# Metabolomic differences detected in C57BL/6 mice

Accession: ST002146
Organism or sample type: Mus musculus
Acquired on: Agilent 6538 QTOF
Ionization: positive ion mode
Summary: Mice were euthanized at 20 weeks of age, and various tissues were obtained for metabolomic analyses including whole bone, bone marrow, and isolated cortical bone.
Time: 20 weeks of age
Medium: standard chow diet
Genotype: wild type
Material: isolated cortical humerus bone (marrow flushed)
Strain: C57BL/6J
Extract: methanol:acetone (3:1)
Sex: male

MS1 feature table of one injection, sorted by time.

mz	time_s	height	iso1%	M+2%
545.815	183	2.7e3	-	-
310.303	183	2.3e3	-	-
617.841	183	2.2e3	-	-
411.115	183	2.2e3	-	-
124.893	183	2.1e3	-	-
596.325	183	2.0e3	-	-
501.793	183	1.8e3	-	-
132.099	183	1.7e3	-	-
161.990	183	1.5e3	-	-
560.794	184	1.0e4	29	-
627.308	184	8.1e3	40	-
346.012	184	6.6e3	-	-
561.288	184	6.1e3	48	-
359.098	184	3.4e3	-	-
1081.615	184	3.0e3	58	-
254.244	184	2.9e3	-	-
318.940	184	1.7e3	-	-
297.968	184	1.4e3	-	-
550.620	184	1.3e3	-	-
565.217	186	5.1e3	-	-
553.807	186	4.9e3	61	-
252.987	186	4.7e3	-	-
250.950	186	4.3e3	-	-
617.348	186	3.4e3	-	-
188.026	186	2.8e3	-	-
1065.640	186	2.0e3	65	-
639.360	186	1.8e3	-	-
116.988	186	1.6e3	-	-
274.271	187	6.2e3	-	-
563.853	187	4.3e3	-	-
625.333	187	3.5e3	-	-
268.257	187	3.0e3	-	-
1033.616	187	2.8e3	57	-
395.160	187	2.6e3	-	-
186.071	187	2.4e3	-	-
378.890	187	2.3e3	-	-
268.958	187	2.2e3	-	-
519.213	187	2.0e3	-	-
293.071	187	2.0e3	-	-
789.384	187	1.8e3	-	-
672.338	187	1.7e3	-	-
572.342	187	1.5e3	-	-
1018.648	187	1.3e3	-	-
459.270	188	5.3e3	-	-
198.125	188	5.3e3	-	-
221.035	188	4.6e3	-	-
367.230	188	2.6e3	-	-
252.025	188	2.6e3	-	-
521.823	188	2.0e3	-	-
617.227	188	2.0e3	-	-
180.142	188	1.9e3	-	-
379.907	188	1.7e3	-	-
526.322	188	1.7e3	-	-
266.057	188	1.6e3	-	-
267.995	188	1.6e3	-	-
217.103	190	8.5e3	-	-
504.328	190	8.2e3	38	-
146.014	190	6.4e3	-	-
503.235	190	5.7e3	-	-
539.852	190	4.2e3	75	-
490.907	190	1.5e3	-	-
614.862	190	1.5e3	-	-
212.997	191	9.1e3	-	-
295.033	191	4.9e3	-	-
564.349	191	3.9e3	-	-
302.965	191	3.4e3	-	-
240.224	191	3.0e3	-	-
281.991	191	3.0e3	-	-
228.050	191	2.8e3	-	-
213.139	191	2.6e3	-	-
296.289	191	2.4e3	-	-
279.090	191	1.9e3	-	-
131.161	191	1.9e3	-	-
249.151	191	1.8e3	-	-
506.924	191	1.3e3	-	-
257.108	193	3.3e3	-	-
628.895	193	2.3e3	-	-
455.158	193	2.2e3	-	-
379.913	193	2.0e3	-	-
693.321	193	1.8e3	-	-
204.133	193	1.6e3	-	-
474.934	193	1.6e3	-	-
521.252	194	9.8e3	-	-
178.080	194	4.4e3	-	-
144.062	194	4.1e3	-	-
598.391	194	3.9e3	71	-
547.832	194	2.6e3	-	-
370.951	194	2.2e3	-	-
228.228	194	1.9e3	-	-
342.070	194	1.9e3	-	-
117.101	194	1.8e3	-	-
438.937	194	1.5e3	-	-
230.039	194	1.3e3	-	-
515.985	194	1.3e3	-	-
217.097	195	7.3e3	-	-
270.975	195	5.7e3	-	-
606.380	195	4.8e3	40	-
539.278	195	3.3e3	-	-
614.371	195	3.2e3	-	-
561.288	195	2.4e3	-	-
273.160	195	2.1e3	-	-
548.842	195	1.6e3	-	-
306.158	195	1.6e3	-	-
578.850	195	1.5e3	-	-
240.963	195	1.4e3	-	-
189.134	195	1.4e3	-	-
573.840	197	7.2e3	-	-
589.305	197	4.9e3	86	-
576.326	197	2.5e3	-	-
310.910	197	2.3e3	-	-
618.343	197	1.7e3	-	-
636.883	197	1.5e3	-	-
639.861	197	1.3e3	-	-
603.335	198	8.1e3	62	-
671.337	198	5.0e3	-	-
128.104	198	4.9e3	-	-
439.192	198	3.1e3	-	-
447.894	198	2.9e3	-	-
647.343	198	2.8e3	52	-
196.128	198	2.8e3	-	-
719.843	198	2.0e3	-	-
256.957	198	1.9e3	-	-
655.331	198	1.5e3	-	-
395.886	198	1.5e3	-	-
555.289	198	1.3e3	-	-
609.244	199	7.2e3	-	-
611.323	199	3.7e3	58	-
286.947	199	3.0e3	-	-
639.351	199	2.8e3	-	-
244.921	199	2.4e3	-	-
731.337	199	2.0e3	-	-
787.831	199	1.9e3	-	-
515.882	199	1.8e3	-	-
401.343	199	1.8e3	-	-
939.791	199	1.7e3	-	-
709.819	199	1.5e3	-	-
405.255	199	1.5e3	-	-
131.959	201	8.1e3	-	-
604.318	201	5.1e3	36	-
144.977	201	3.9e3	-	-
687.309	201	3.6e3	-	-
439.185	201	3.2e3	-	-
150.972	201	2.6e3	-	-
503.297	201	2.4e3	-	-
922.791	201	2.4e3	-	-
463.873	201	2.3e3	-	-
803.813	201	2.2e3	-	-
636.382	201	2.2e3	-	-
146.978	201	2.1e3	-	-
576.827	201	1.8e3	-	-
912.764	201	1.7e3	-	-
1077.643	201	1.6e3	-	-
184.108	201	1.4e3	-	-
318.294	202	5.3e3	-	-
122.923	202	5.3e3	-	-
624.846	202	4.7e3	46	-
258.896	202	4.2e3	-	-
547.263	202	3.7e3	-	-
650.843	202	2.8e3	-	-
854.805	202	2.8e3	55	-
547.840	202	2.5e3	-	-
394.869	202	2.5e3	-	-
294.114	202	2.2e3	-	-
420.212	202	2.1e3	-	-
641.833	202	2.0e3	-	-
828.802	202	1.9e3	-	-
938.777	202	1.7e3	-	-
428.364	202	1.6e3	-	-
819.786	202	1.6e3	-	-
981.770	202	1.5e3	-	-
672.347	202	1.5e3	-	-
1032.761	202	1.3e3	-	-
548.353	203	9.7e3	34	-
106.948	203	6.8e3	-	-
608.866	203	5.3e3	-	-
472.898	203	3.4e3	-	-
488.867	203	3.4e3	-	-
786.816	203	3.2e3	-	-
610.249	203	2.9e3	-	-
640.812	203	2.6e3	-	-
702.850	203	2.5e3	-	-
462.855	203	2.5e3	-	-
661.256	203	2.4e3	-	-
802.797	203	2.4e3	-	-
870.787	203	2.3e3	-	-
744.839	203	2.2e3	-	-
770.841	203	2.1e3	-	-
693.843	203	1.9e3	-	-
990.783	203	1.8e3	-	-
735.821	203	1.8e3	-	-
886.763	203	1.6e3	-	-
913.778	203	1.6e3	-	-
880.809	203	1.4e3	-	-
188.141	203	1.4e3	-	-
430.908	205	8.0e3	-	-
580.315	205	7.5e3	64	-
200.950	205	7.5e3	-	-
446.879	205	5.8e3	-	-
174.934	205	5.0e3	-	-
540.878	205	4.8e3	-	-
